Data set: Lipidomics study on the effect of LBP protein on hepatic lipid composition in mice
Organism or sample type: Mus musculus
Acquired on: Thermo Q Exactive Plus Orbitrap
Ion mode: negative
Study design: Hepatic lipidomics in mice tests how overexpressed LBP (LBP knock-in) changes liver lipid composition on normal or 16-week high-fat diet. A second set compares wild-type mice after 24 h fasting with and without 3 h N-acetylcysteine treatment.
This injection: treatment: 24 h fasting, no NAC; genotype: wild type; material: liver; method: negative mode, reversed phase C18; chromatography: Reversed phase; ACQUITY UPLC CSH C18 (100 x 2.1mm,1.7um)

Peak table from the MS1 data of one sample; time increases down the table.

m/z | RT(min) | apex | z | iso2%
409.3439 | 1.98 | 4.7e5 | - | -
583.3359 | 1.98 | 2.7e5 | - | -
541.3726 | 2.00 | 8.5e5 | - | -
408.2579 | 2.00 | 7.3e5 | - | -
360.2546 | 2.02 | 1.3e6 | - | -
395.3278 | 2.02 | 1.2e6 | 1 | -
609.3218 | 2.02 | 7.8e5 | - | -
1557.0094 | 2.02 | 7.2e5 | 1 | -
258.9168 | 2.02 | 3.7e5 | - | -
1079.6541 | 2.02 | 3.1e5 | - | -
449.2680 | 2.02 | 2.9e5 | - | -
1442.9411 | 2.04 | 1.7e6 | 1 | 24
398.2696 | 2.04 | 1.7e6 | 1 | -
301.2229 | 2.04 | 6.8e5 | - | -
301.2262 | 2.06 | 1.1e6 | - | -
457.2806 | 2.06 | 1.0e6 | 1 | -
507.3288 | 2.08 | 6.8e5 | - | -
789.5402 | 2.08 | 4.1e5 | - | -
395.1535 | 2.08 | 2.7e5 | - | -
696.3474 | 2.10 | 1.2e6 | 1 | -
520.2661 | 2.10 | 1.0e6 | - | -
573.3907 | 2.10 | 7.1e5 | - | -
1400.8942 | 2.10 | 6.4e5 | - | -
1087.6946 | 2.10 | 5.0e5 | - | -
552.2032 | 2.13 | 1.7e6 | 1 | -
604.3131 | 2.13 | 8.2e5 | - | -
324.2545 | 2.13 | 6.7e5 | - | -
1468.9574 | 2.13 | 5.7e5 | 1 | -
1426.9117 | 2.13 | 5.6e5 | 1 | -
452.3079 | 2.15 | 1.6e6 | - | -
999.6432 | 2.15 | 1.4e6 | 1 | -
345.2434 | 2.15 | 6.9e5 | - | -
256.2362 | 2.15 | 4.2e5 | - | -
1088.5766 | 2.15 | 3.8e5 | - | -
634.3335 | 2.15 | 2.7e5 | - | -
599.3210 | 2.17 | 1.6e6 | 1 | -
281.2485 | 2.17 | 1.1e6 | 1 | -
390.2679 | 2.17 | 5.2e5 | - | -
795.5500 | 2.17 | 3.8e5 | - | -
593.2076 | 2.17 | 2.9e5 | - | -
